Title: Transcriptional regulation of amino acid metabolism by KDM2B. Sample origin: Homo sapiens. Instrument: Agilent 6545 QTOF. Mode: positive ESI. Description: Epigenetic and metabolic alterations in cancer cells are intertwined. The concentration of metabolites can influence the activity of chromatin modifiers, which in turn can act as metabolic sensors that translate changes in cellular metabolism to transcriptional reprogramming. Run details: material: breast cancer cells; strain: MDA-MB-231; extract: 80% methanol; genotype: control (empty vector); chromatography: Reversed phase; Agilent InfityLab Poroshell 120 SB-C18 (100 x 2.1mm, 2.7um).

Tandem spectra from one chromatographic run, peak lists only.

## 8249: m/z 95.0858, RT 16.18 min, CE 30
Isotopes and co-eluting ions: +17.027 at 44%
55.055	13
62.014	11
67.055	83
91.907	9
95.086	100

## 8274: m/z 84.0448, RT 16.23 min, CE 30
55.055	24
56.050	19
84.045	100

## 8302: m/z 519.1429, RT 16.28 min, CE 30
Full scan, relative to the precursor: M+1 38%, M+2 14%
70.020	9
74.097	2
100.112	4
121.029	3
213.055	92
214.059	5
266.961	6
299.061	3
333.075	100
334.081	12
393.288	2
397.110	3
425.100	2
501.136	34
502.137	9
519.143	70

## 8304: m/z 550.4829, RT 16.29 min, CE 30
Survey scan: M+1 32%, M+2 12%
57.071	57
71.086	76
72.878	39
74.097	49
266.956	33
346.945	34
363.277	37
364.277	100
365.275	83
420.336	56
421.335	56
506.478	45

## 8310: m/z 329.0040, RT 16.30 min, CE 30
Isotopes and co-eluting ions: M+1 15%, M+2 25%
57.071	5
69.071	2
71.086	4
72.082	5
75.026	4
81.071	3
83.086	4
93.037	2
95.086	5
97.102	3
98.985	100
109.101	4
123.118	2
133.068	2
137.133	2
174.993	9
176.988	4
283.264	4
299.061	3
310.312	3

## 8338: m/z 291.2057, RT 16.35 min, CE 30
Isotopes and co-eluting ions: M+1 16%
57.071	5
69.071	3
71.086	4
83.086	2
85.065	2
89.061	4
95.086	3
121.102	2
219.175	100
220.178	7
237.221	2

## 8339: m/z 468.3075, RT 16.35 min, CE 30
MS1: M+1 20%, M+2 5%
57.071	2
58.066	3
86.097	3
184.072	100
185.077	3
395.263	2

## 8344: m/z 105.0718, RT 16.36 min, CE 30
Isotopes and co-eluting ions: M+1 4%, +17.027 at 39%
59.031	3
60.082	20
72.050	6
73.046	60
79.055	3
90.061	8
91.057	100
105.071	11

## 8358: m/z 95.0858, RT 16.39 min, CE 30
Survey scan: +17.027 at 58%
55.055	14
67.055	87
93.070	14
95.086	100

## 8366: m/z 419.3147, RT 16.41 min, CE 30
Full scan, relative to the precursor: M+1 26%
57.071	46
71.086	100
72.090	3
85.102	54
149.023	68
150.027	3
167.033	3

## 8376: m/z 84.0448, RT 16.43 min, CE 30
55.055	24
56.050	23
71.953	1
84.045	100

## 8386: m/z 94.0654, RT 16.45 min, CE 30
59.075	2
61.029	3
67.055	5
71.007	5
94.066	100

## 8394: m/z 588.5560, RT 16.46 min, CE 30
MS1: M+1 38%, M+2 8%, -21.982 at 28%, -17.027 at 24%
57.071	22
71.086	12
89.061	22
183.051	14
195.050	20
199.045	32
216.964	28
223.117	8
228.790	11
237.097	16
255.108	43
257.032	10
347.283	100
348.279	22
361.295	15
363.276	74
377.289	15
403.345	37
417.320	17
419.341	88
420.336	19
435.332	11

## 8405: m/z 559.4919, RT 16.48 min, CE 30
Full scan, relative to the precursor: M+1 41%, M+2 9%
138.988	5
141.004	5
156.998	20
171.014	3
172.993	3
179.054	2
181.070	10
197.066	7
213.062	2
237.135	9
253.130	3
359.278	3
375.275	8
377.290	100
378.293	16
391.307	9
393.288	3
415.346	4
433.349	78
434.352	15
489.421	11
559.496	2

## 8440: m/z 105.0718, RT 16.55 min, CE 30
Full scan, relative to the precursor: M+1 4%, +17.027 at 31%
53.039	2
60.082	14
71.885	5
72.050	4
73.046	56
90.061	8
91.057	100
105.070	11

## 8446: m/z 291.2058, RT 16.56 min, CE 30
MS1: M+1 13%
57.071	7
69.071	2
70.066	3
71.086	4
83.086	4
85.102	3
95.086	3
109.101	4
111.118	2
121.029	2
135.116	3
147.043	4
179.070	4
203.107	7
219.175	100
220.178	7
249.185	4
259.168	2

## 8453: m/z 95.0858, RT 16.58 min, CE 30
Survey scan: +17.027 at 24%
55.055	18
65.039	8
67.055	73
93.070	11
95.086	100

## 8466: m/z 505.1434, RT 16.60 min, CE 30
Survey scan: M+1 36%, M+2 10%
88.076	2
121.029	100
122.032	3
123.025	24
409.107	3
411.107	41
412.103	7
505.150	63

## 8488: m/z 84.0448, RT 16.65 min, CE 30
55.055	26
56.050	23
69.954	7
84.045	100

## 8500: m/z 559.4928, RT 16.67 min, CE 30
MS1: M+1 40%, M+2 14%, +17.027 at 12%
122.994	2
138.988	4
141.004	4
156.999	22
171.016	3
172.995	2
181.071	10
197.068	8
237.134	8
253.130	4
375.274	7
377.290	100
378.293	12
391.306	7
393.284	4
415.346	2
431.336	3
433.358	73
434.352	13
447.369	2
489.420	11
490.416	3
559.496	2

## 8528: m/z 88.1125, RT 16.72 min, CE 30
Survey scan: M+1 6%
55.055	17
56.050	4
60.082	8
69.071	3
70.066	100
71.069	3
72.999	17

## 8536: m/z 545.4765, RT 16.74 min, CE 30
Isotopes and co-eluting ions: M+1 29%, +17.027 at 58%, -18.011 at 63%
57.071	7
58.066	5
70.058	13
71.086	6
81.070	3
95.086	3
111.933	2
121.029	3
123.117	3
133.085	3
138.988	7
141.004	5
156.999	23
172.993	4
181.071	11
197.068	7
210.186	3
237.135	9
253.130	4
334.122	3
363.277	6
375.275	5
377.290	100
378.291	15
384.180	2
391.305	10
393.288	4
399.220	3
415.346	3
431.336	6
433.357	71
434.360	10
449.350	3
489.418	11
513.137	4
545.481	5

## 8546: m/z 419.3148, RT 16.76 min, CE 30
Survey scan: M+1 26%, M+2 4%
57.071	46
71.086	100
72.090	3
85.102	53
149.023	83
150.027	4
167.033	2

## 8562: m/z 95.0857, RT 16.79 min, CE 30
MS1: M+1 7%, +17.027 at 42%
55.055	26
67.055	100
72.876	16
80.993	11
88.951	12
93.071	15
95.086	98

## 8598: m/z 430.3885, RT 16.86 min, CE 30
57.069	12
71.085	16
72.088	4
75.025	4
77.022	5
83.085	3
85.100	15
86.104	4
93.035	4
95.033	5
97.100	3
99.115	4
111.115	2
117.071	8
118.071	3
119.068	8
131.087	2
133.084	3
135.082	3
137.081	3
285.282	3
303.294	4
311.294	100
312.297	13
398.380	12
412.399	7

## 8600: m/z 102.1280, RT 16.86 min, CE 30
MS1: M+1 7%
57.071	1
58.066	6
72.082	2
74.097	15
102.129	100

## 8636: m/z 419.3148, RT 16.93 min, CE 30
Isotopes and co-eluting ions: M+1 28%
57.071	48
71.086	100
72.090	3
85.102	55
149.023	98
150.027	5
167.033	3

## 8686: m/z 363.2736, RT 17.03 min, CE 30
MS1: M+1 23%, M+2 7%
57.071	3
71.086	3
81.071	2
95.086	3
109.032	5
156.999	3
181.071	18
197.065	12
213.062	2
219.122	4
235.118	12
237.135	55
238.135	4
251.046	100
252.049	9
253.130	23
254.130	3
269.125	3
275.185	4
293.198	23
294.196	3
349.261	3

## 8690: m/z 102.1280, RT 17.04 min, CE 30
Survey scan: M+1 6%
57.070	1
58.066	7
72.082	2
74.097	17
102.129	100

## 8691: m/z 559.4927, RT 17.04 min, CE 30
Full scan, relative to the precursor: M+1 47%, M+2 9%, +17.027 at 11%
122.993	2
138.987	5
141.004	5
156.998	21
171.014	3
172.992	3
179.055	2
181.071	11
197.065	7
237.134	8
253.129	3
375.274	7
377.290	100
378.292	15
391.306	8
393.289	4
415.340	3
431.334	4
433.357	77
434.360	14
449.350	3
489.419	13
490.421	3
559.500	2

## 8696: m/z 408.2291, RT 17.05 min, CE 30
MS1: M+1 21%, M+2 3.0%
57.071	9
62.990	3
69.071	4
71.086	6
73.040	2
77.006	4
81.071	3
83.086	3
85.065	7
95.086	5
97.102	3
107.086	2
109.032	3
111.118	3
119.052	5
123.117	3
133.068	12
147.084	6
149.023	4
151.079	2
231.178	2
251.046	100
252.049	6
267.043	3
297.258	16
353.320	3

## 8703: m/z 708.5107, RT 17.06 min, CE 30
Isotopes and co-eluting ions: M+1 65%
57.071	5
70.103	8
71.086	2
95.086	3
97.102	2
109.101	4
184.075	26
185.076	4
213.026	2
269.087	4
325.149	3
356.140	2
407.253	2
409.240	6
411.258	14
413.258	3
439.207	8
440.205	2
464.313	4
465.301	9
467.318	36
468.324	8
479.309	2
495.263	100
496.268	20
520.368	3
521.372	14
523.390	18
551.329	81
552.336	15
579.444	2
607.395	25
608.385	6
663.455	4
672.560	7
673.570	5

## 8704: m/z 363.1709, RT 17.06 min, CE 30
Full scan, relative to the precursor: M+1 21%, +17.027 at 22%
181.070	2
235.118	2
237.135	7
251.046	100
252.052	7
253.129	3
293.198	3

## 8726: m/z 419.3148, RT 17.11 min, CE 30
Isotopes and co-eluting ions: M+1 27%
57.071	48
71.086	100
72.090	3
85.102	55
86.105	2
149.023	77
150.027	4

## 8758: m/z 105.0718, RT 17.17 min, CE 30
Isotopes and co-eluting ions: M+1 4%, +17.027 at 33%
58.066	4
59.030	3
60.082	37
72.050	5
73.046	60
81.889	2
86.097	2
90.061	8
91.057	100
95.049	2

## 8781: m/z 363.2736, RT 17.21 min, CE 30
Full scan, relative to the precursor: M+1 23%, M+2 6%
57.071	6
71.086	6
89.061	13
95.086	3
105.034	4
109.032	4
133.087	4
156.999	3
163.062	2
179.056	5
181.071	32
197.065	23
211.081	2
213.062	4
219.123	9
232.077	38
233.080	19
235.118	23
237.135	100
238.136	9
250.086	15
251.046	21
253.130	44
254.130	3
267.143	2
269.125	5
275.184	8
293.198	44
294.200	4
331.250	3
349.262	6

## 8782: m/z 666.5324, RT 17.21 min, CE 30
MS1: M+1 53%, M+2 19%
57.071	21
69.940	11
71.086	10
85.102	9
227.021	12
243.015	18
257.032	7
261.030	8
267.090	12
283.083	35
299.080	24
339.148	7
407.246	33
408.245	8
423.245	19
440.205	15
441.201	17
442.209	7
461.292	10
463.310	100
464.314	26
479.300	65
480.307	15
481.215	7
496.268	32
497.273	58
498.275	34
519.369	59
520.369	17
535.366	22
536.365	7
537.276	13
553.337	13
554.340	11
575.434	40
576.441	12

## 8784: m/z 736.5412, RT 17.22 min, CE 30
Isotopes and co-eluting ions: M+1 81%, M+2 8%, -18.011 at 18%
74.097	100
75.100	2
184.075	4

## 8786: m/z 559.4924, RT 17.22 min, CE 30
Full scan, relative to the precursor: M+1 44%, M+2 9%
122.992	2
138.987	5
141.003	5
156.998	22
171.013	3
172.993	4
181.071	11
197.065	9
237.135	8
253.129	3
375.274	7
377.289	100
378.292	15
391.305	7
393.288	4
415.343	3
431.333	4
433.357	78
434.359	13
447.370	2
449.351	3
489.418	13
490.417	3

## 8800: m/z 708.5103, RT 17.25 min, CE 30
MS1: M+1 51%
57.071	4
184.073	13
185.076	3
269.087	3
325.149	2
409.239	4
411.259	12
439.199	8
464.315	4
465.303	6
467.318	27
468.325	6
481.335	3
495.264	100
496.269	19
520.368	3
521.373	9
523.389	13
524.387	2
551.330	86
552.338	17
579.444	3
607.393	29
608.400	7
663.463	4
672.563	5
673.570	3
